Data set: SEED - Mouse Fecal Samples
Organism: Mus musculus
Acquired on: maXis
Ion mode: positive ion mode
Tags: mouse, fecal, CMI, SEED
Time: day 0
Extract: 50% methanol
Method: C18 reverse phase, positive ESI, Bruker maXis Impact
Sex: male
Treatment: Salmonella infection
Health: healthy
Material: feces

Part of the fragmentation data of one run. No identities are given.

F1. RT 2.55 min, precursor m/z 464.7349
159.1133 = 70, 191.1161 = 183, 193.1340 = 64, 201.1218 = 105, 210.1590 = 76, 252.1722 = 149, 275.1730 = 62, 296.1613 = 115, 318.2192 = 260, 319.2201 = 89, 320.1967 = 86, 362.2065 = 1000, 363.2103 = 164, 379.2367 = 82, 379.2693 = 94, 380.2160 = 208, 381.2449 = 135, 405.2505 = 63, 421.2469 = 67, 423.2586 = 331, 425.2401 = 444, 449.2412 = 76

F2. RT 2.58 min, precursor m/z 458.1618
119.0808 = 53, 149.0211 = 236, 185.0413 = 101, 199.1808 = 103, 215.1396 = 72, 229.0919 = 55, 230.0754 = 75, 267.0786 = 79, 268.0866 = 65, 311.0750 = 146, 329.0834 = 326, 330.0868 = 68, 393.1197 = 183, 395.0973 = 143, 455.1145 = 1000, 456.1161 = 342

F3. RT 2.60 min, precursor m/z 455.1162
102.0558 = 43, 149.0219 = 92, 177.0742 = 58, 187.1084 = 41, 267.0789 = 49, 329.0823 = 332, 330.0865 = 49, 353.0829 = 58, 393.1183 = 137, 395.0948 = 85, 452.2155 = 44, 455.1170 = 1000

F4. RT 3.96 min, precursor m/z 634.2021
149.0954 = 17, 245.0813 = 16, 395.2563 = 19, 451.0721 = 24, 484.2548 = 27, 500.2114 = 32, 502.2606 = 28, 503.2588 = 17, 518.2230 = 64, 519.2222 = 24, 520.2682 = 40, 521.2700 = 26, 536.1423 = 16, 536.2340 = 1000, 537.2374 = 341, 538.2343 = 101, 539.2379 = 40, 542.2531 = 53, 554.2503 = 68, 555.2421 = 17

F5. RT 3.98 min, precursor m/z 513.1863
117.0312 = 28, 120.0809 = 24, 126.0210 = 53, 131.0886 = 22, 133.1006 = 18, 144.0793 = 18, 145.0277 = 181, 145.0974 = 19, 146.0307 = 39, 149.0600 = 17, 175.0834 = 26, 177.0538 = 1000, 178.0576 = 137, 353.2462 = 17

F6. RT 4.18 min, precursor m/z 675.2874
120.0778 = 85, 126.0214 = 48, 213.0863 = 260, 217.1331 = 67, 227.1436 = 69, 227.1817 = 42, 313.1532 = 87, 319.2397 = 49, 337.2513 = 292, 338.2588 = 102, 360.1562 = 200, 361.1582 = 95, 462.2678 = 1000, 463.2691 = 182, 480.2375 = 44, 480.2763 = 147, 481.2804 = 57, 497.0805 = 47, 525.2391 = 82, 641.2585 = 44, 672.3022 = 106, 673.3037 = 76

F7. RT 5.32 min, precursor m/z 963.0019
85.0280 = 67, 107.0845 = 36, 129.0520 = 56, 147.0647 = 57, 163.0591 = 68, 189.1656 = 36, 191.1792 = 38, 193.1611 = 35, 325.1152 = 37, 331.1020 = 111, 332.1036 = 52, 423.3635 = 81, 424.3660 = 57, 445.1317 = 128, 473.3190 = 38, 489.1201 = 82, 491.2351 = 73, 500.2419 = 108, 507.0388 = 34, 507.1319 = 1000, 508.1382 = 170, 889.9781 = 36

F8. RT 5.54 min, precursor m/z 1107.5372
359.2168 = 88, 523.1300 = 95, 524.1161 = 63, 1107.5391 = 1000

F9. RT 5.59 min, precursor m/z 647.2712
115.0404 = 57, 190.0849 = 69, 241.1358 = 39, 255.1119 = 61, 271.1042 = 61, 273.1255 = 42, 286.1302 = 78, 287.1407 = 49, 299.1388 = 1000, 300.1415 = 178, 301.1175 = 91, 301.1502 = 115, 302.1187 = 41, 327.1295 = 54, 328.1387 = 58, 397.1707 = 74, 441.1686 = 173, 442.1770 = 61, 443.1783 = 119, 444.1847 = 50, 515.2299 = 45, 647.2685 = 417

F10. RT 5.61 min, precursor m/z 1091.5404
85.0274 = 20, 127.0370 = 25, 129.0538 = 15, 145.0500 = 37, 147.0640 = 16, 189.1647 = 8, 203.1781 = 9, 331.1000 = 19, 405.3448 = 13, 423.3612 = 36, 424.3632 = 12, 441.3747 = 8, 445.1320 = 13, 482.2347 = 9, 489.1180 = 9, 507.1321 = 161, 508.1340 = 25, 565.2286 = 7, 963.4656 = 24, 964.4660 = 15, 981.4744 = 16, 1091.5417 = 1000

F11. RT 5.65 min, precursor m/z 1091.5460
145.0445 = 30, 415.1166 = 30, 507.1292 = 90, 508.1344 = 45, 1091.5403 = 1000

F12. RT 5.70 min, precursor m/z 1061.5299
85.0274 = 9, 127.0374 = 26, 129.0535 = 9, 145.0503 = 45, 147.0621 = 14, 301.0898 = 26, 385.1111 = 12, 397.1230 = 9, 415.1248 = 11, 423.3640 = 26, 459.1120 = 11, 477.1218 = 313, 478.1258 = 19, 479.1227 = 18, 511.0921 = 14, 607.4053 = 12, 768.9255 = 12, 831.4645 = 10, 841.4444 = 10, 841.9446 = 10, 933.4769 = 10, 1061.5308 = 1000

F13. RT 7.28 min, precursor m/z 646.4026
199.0167 = 70, 469.3635 = 1000, 470.3681 = 316, 471.3740 = 43, 644.0176 = 78, 646.4058 = 88

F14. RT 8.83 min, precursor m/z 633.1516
184.8852 = 60, 223.0616 = 51, 226.9528 = 27, 283.2608 = 60, 311.2935 = 46, 329.2490 = 36, 356.0708 = 55, 357.0661 = 76, 358.0807 = 45, 631.4499 = 38, 633.1506 = 1000

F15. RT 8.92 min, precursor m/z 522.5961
184.8871 = 170, 252.8756 = 153, 298.3434 = 58, 522.6003 = 1000

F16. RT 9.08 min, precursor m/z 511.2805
142.9376 = 1000, 160.9473 = 44, 184.8872 = 97, 224.8779 = 35, 256.2623 = 166, 257.2631 = 50, 274.2719 = 40, 283.2595 = 191, 284.2711 = 36, 509.2509 = 37

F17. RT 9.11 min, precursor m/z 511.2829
142.9377 = 1000, 144.9310 = 54, 160.9469 = 22, 228.2320 = 37, 242.8484 = 26, 256.2622 = 146, 257.2697 = 24, 283.2638 = 76, 284.2638 = 31, 509.2600 = 23

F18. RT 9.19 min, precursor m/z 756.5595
184.0741 = 16, 576.4855 = 6, 756.5604 = 1000

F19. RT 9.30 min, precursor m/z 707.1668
123.0403 = 18, 181.0831 = 18, 184.8885 = 41, 200.9526 = 66, 216.9184 = 22, 320.8693 = 19, 707.1686 = 1000

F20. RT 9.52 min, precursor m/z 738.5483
158.9629 = 12, 200.9494 = 17, 226.9516 = 15, 252.8758 = 11, 738.5496 = 1000

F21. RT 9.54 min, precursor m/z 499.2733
90.9768 = 138, 158.9638 = 309, 181.0794 = 55, 184.8875 = 372, 223.0907 = 77, 226.8751 = 55, 226.9500 = 146, 242.8502 = 55, 252.8766 = 101, 285.8142 = 55, 497.2661 = 59, 497.3757 = 161, 499.2747 = 1000

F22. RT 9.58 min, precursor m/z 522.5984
90.9768 = 73, 179.0683 = 26, 184.8898 = 79, 216.9198 = 36, 226.9502 = 47, 252.8806 = 36, 270.3145 = 34, 298.3467 = 33, 320.8575 = 31, 481.2825 = 60, 522.5978 = 1000

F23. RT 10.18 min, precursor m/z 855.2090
158.9637 = 35, 216.9228 = 105, 218.9217 = 42, 226.9510 = 320, 268.9530 = 44, 352.8922 = 53, 356.0848 = 38, 378.9124 = 86, 379.9232 = 33, 412.8495 = 34, 430.9098 = 81, 446.8931 = 36, 514.8808 = 42, 853.5992 = 40, 855.2068 = 1000

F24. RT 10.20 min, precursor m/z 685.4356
107.9689 = 67, 140.0689 = 53, 158.9660 = 169, 200.9520 = 97, 209.0789 = 52, 216.9215 = 333, 218.9199 = 151, 226.9520 = 256, 251.0909 = 53, 352.7949 = 72, 685.4375 = 1000

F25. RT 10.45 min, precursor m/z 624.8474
90.9751 = 14, 158.9641 = 53, 200.9525 = 12, 216.9226 = 41, 218.9190 = 12, 226.9499 = 65, 245.9372 = 14, 331.9472 = 22, 351.9659 = 13, 393.9674 = 21, 413.9761 = 16, 415.9709 = 23, 455.9856 = 25, 475.9904 = 18, 477.9890 = 40, 540.0038 = 116, 541.0090 = 12, 558.0160 = 55, 622.0276 = 1000, 623.0328 = 158

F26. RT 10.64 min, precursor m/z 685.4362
90.9752 = 56, 137.0576 = 28, 158.9632 = 78, 200.9542 = 30, 216.9218 = 351, 218.9183 = 111, 226.9502 = 190, 237.1094 = 44, 284.9113 = 33, 344.8670 = 40, 385.2432 = 27, 683.3919 = 31, 683.5452 = 51, 685.4348 = 1000

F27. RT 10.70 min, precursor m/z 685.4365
90.9772 = 74, 123.0410 = 28, 158.9624 = 49, 206.8917 = 25, 216.9227 = 199, 218.9168 = 92, 226.9518 = 205, 227.9556 = 28, 237.1103 = 31, 284.9067 = 27, 286.9011 = 26, 311.2939 = 25, 342.8689 = 28, 352.8968 = 24, 362.9267 = 30, 683.3440 = 26, 683.4435 = 24, 685.4363 = 1000

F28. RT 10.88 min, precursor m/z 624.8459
90.9745 = 12, 123.0394 = 10, 158.9619 = 60, 200.9507 = 27, 216.9205 = 84, 218.9190 = 38, 226.9499 = 108, 227.9547 = 12, 289.9448 = 11, 333.9438 = 10, 393.9713 = 13, 413.9756 = 12, 455.9844 = 24, 475.9902 = 14, 477.9889 = 30, 478.9708 = 10, 540.0016 = 85, 541.0084 = 26, 558.0198 = 25, 621.4168 = 11, 622.0291 = 1000, 623.0338 = 146

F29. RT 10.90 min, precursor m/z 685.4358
685.4355 = 1000

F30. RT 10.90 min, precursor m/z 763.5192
59.0603 = 18, 101.0703 = 1000, 102.0727 = 72, 158.9630 = 42, 200.9491 = 12, 216.9215 = 102, 218.9177 = 17, 226.9519 = 227, 230.9794 = 17, 237.1135 = 13, 352.8963 = 32, 354.8942 = 14, 362.9247 = 22, 420.8814 = 43, 430.9131 = 13
